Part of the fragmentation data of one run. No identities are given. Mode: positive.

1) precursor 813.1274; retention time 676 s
158.879 (9), 218.807 (11), 226.829 (28), 260.931 (9), 265.812 (11), 350.749 (9), 533.977 (42), 534.978 (100), 535.984 (39), 537.627 (13), 574.211 (9), 809.098 (12), 811.122 (11), 813.124 (78)

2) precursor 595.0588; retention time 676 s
134.038 (7), 158.881 (7), 172.984 (8), 226.828 (23), 256.980 (6), 264.126 (9), 265.833 (7), 268.154 (9), 296.175 (7), 359.082 (8), 525.005 (19), 534.236 (12), 566.914 (7), 595.055 (100)

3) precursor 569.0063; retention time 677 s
98.936 (11), 158.877 (26), 226.829 (100), 227.834 (18), 262.118 (12), 282.165 (16), 294.782 (37), 362.730 (62), 430.679 (27), 566.027 (17), 566.076 (18), 566.286 (11), 566.322 (23), 569.005 (98)

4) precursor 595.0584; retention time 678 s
139.962 (9), 158.876 (10), 184.786 (13), 187.965 (7), 188.986 (8), 239.838 (7), 252.743 (7), 264.131 (8), 282.161 (12), 362.728 (9), 497.018 (10), 525.999 (12), 534.240 (11), 595.057 (100)

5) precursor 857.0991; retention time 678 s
158.880 (24), 226.829 (39), 294.790 (17), 375.051 (20), 438.269 (27), 441.054 (35), 494.291 (21), 574.207 (17), 634.510 (16), 745.037 (46), 746.036 (26), 789.118 (22), 790.125 (16), 857.096 (100)

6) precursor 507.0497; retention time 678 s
254.147 (52), 255.152 (22), 258.143 (31), 282.164 (100), 370.955 (24), 372.787 (19), 420.997 (25), 436.997 (38), 441.057 (19), 442.063 (23), 469.072 (74), 492.280 (78), 493.284 (22), 507.047 (96)

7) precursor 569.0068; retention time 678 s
158.877 (24), 226.828 (49), 227.830 (10), 268.150 (10), 294.778 (22), 324.164 (9), 362.729 (39), 430.680 (37), 566.117 (10), 566.343 (11), 566.972 (10), 567.281 (15), 567.318 (10), 569.004 (100)

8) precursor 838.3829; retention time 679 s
158.964 (27), 226.950 (100), 227.958 (11), 279.088 (15), 294.944 (14), 362.923 (14), 430.911 (26), 498.895 (11), 566.877 (24), 570.941 (12), 702.854 (38), 771.486 (17), 771.854 (12), 772.487 (13)

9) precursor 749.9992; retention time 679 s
147.118 (7), 226.951 (10), 275.145 (7), 317.202 (6), 321.870 (6), 693.348 (13), 709.375 (100), 710.379 (51), 711.380 (44), 711.457 (7), 712.378 (13), 746.853 (17), 747.563 (18), 747.842 (17)

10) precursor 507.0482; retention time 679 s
175.101 (18), 185.894 (17), 254.286 (34), 256.299 (18), 258.280 (17), 277.726 (17), 282.314 (54), 286.309 (21), 437.242 (26), 441.302 (46), 469.323 (26), 492.544 (100), 493.546 (34), 505.327 (28)

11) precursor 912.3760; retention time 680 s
158.963 (13), 226.950 (18), 362.921 (13), 402.376 (13), 403.376 (10), 441.298 (8), 494.564 (100), 495.569 (56), 511.564 (13), 574.528 (12), 575.506 (8), 771.843 (11), 909.644 (12), 910.633 (9)

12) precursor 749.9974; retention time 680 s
158.896 (6), 198.792 (4), 281.131 (4), 614.074 (5), 693.045 (6), 709.068 (100), 710.072 (35), 711.070 (40), 712.075 (10), 713.068 (7), 746.516 (8), 747.516 (9), 748.199 (5), 748.252 (7)

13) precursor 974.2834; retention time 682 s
158.829 (15), 159.831 (13), 226.759 (100), 265.739 (16), 295.689 (13), 494.138 (20), 498.481 (13), 634.327 (15), 702.255 (29), 703.266 (17), 838.110 (16), 839.111 (25), 969.810 (13), 971.864 (16)

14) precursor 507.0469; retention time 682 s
254.068 (100), 258.059 (33), 282.074 (100), 286.065 (34), 324.086 (39), 370.847 (44), 436.858 (34), 440.918 (62), 468.919 (40), 492.121 (80), 503.851 (44), 503.906 (46), 504.075 (33), 505.083 (48)

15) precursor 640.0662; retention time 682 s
121.994 (36), 253.036 (36), 283.022 (58), 296.072 (40), 311.033 (47), 514.824 (42), 552.822 (56), 568.454 (36), 568.817 (56), 574.018 (100), 636.849 (41), 637.846 (49), 638.051 (53), 638.129 (64)

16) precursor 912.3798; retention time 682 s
226.756 (29), 227.760 (6), 265.734 (8), 270.743 (9), 402.027 (9), 420.443 (6), 468.935 (10), 494.141 (100), 495.144 (39), 496.150 (6), 643.309 (6), 697.381 (7), 907.899 (8), 909.865 (9)

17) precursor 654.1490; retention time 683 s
158.829 (17), 200.792 (9), 224.940 (9), 226.760 (19), 268.937 (9), 270.018 (9), 274.018 (9), 298.042 (9), 311.033 (10), 453.502 (9), 548.151 (8), 586.014 (100), 587.019 (48), 588.019 (14)

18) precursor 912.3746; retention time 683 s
106.993 (6), 135.993 (6), 226.756 (20), 294.696 (8), 346.869 (7), 350.811 (7), 432.859 (7), 494.143 (100), 495.148 (40), 586.004 (7), 844.872 (7), 857.854 (8), 908.880 (8), 910.874 (6)

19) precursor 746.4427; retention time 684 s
158.831 (5), 200.792 (5), 360.736 (3), 494.142 (4), 629.362 (4), 692.752 (7), 708.773 (100), 709.775 (31), 710.776 (14), 713.202 (4), 741.794 (4), 744.179 (5), 744.359 (4), 744.918 (9)

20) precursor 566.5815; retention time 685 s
158.895 (17), 226.853 (33), 262.140 (100), 263.141 (31), 280.141 (18), 294.815 (17), 362.769 (49), 430.728 (18), 528.292 (16), 546.288 (81), 547.291 (79), 548.295 (14), 563.271 (15), 564.398 (9)

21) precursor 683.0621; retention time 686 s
105.029 (57), 148.046 (47), 158.898 (100), 218.041 (45), 226.859 (47), 227.103 (50), 245.053 (55), 362.771 (55), 363.757 (46), 379.100 (47), 491.026 (64), 597.078 (71), 612.264 (92), 613.283 (56)

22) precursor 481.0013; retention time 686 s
127.099 (25), 217.023 (28), 266.321 (22), 284.175 (21), 411.082 (21), 433.131 (21), 439.074 (19), 441.108 (100), 442.105 (28), 459.212 (21), 462.818 (21), 478.044 (27), 478.291 (27), 479.038 (43)

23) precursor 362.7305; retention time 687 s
82.999 (8), 158.830 (100), 160.833 (8), 200.940 (10), 207.120 (9), 226.760 (87), 226.948 (8), 292.730 (8), 294.679 (9), 304.900 (8), 359.828 (10), 360.838 (25), 360.931 (16), 360.994 (8)

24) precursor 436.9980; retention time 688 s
129.875 (85), 186.074 (78), 226.193 (57), 283.736 (65), 300.724 (60), 301.938 (63), 368.667 (66), 368.793 (65), 368.846 (56), 384.900 (60), 433.919 (100), 433.994 (68), 434.793 (87), 434.904 (69)

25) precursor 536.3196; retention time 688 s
158.831 (29), 226.757 (31), 264.047 (37), 265.064 (34), 265.739 (100), 270.085 (27), 284.937 (27), 329.921 (26), 458.546 (35), 467.901 (28), 494.106 (35), 532.905 (34), 533.074 (29), 534.092 (38)

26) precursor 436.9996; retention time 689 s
221.022 (43), 230.883 (47), 265.858 (52), 279.079 (43), 321.007 (41), 357.000 (70), 367.052 (52), 371.010 (89), 382.237 (48), 393.160 (51), 421.042 (48), 434.968 (42), 435.040 (100), 435.107 (52)

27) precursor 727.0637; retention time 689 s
173.006 (67), 253.963 (69), 311.053 (62), 320.728 (100), 426.909 (96), 430.733 (63), 451.993 (74), 456.743 (65), 524.597 (77), 588.267 (68), 658.100 (63), 686.152 (72), 723.176 (97), 725.241 (100)

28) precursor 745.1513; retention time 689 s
226.858 (3), 243.085 (3), 338.754 (3), 372.804 (3), 430.728 (3), 537.668 (3), 540.655 (3), 610.635 (3), 653.040 (3), 693.050 (5), 709.078 (100), 710.075 (4), 726.161 (3), 742.129 (3)

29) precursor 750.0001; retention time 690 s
693.052 (7), 694.054 (3), 695.060 (2), 709.075 (100), 710.080 (43), 711.075 (44), 712.079 (20), 713.080 (2), 746.246 (3), 747.531 (3)

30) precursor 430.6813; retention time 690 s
155.084 (6), 158.895 (16), 162.937 (4), 226.855 (100), 227.860 (8), 265.843 (5), 294.822 (12), 309.150 (5), 311.157 (7), 362.775 (8), 428.096 (6), 428.997 (5), 429.041 (5), 429.138 (15)

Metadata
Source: Cyanobacteria
Instrument: maXis
Preparation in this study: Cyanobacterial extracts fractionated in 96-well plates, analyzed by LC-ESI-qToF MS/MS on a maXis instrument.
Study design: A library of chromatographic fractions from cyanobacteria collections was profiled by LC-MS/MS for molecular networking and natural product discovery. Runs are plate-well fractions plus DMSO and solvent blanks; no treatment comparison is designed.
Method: LC-ESI-qToF MS/MS, maXis
Data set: Cyanobacteria
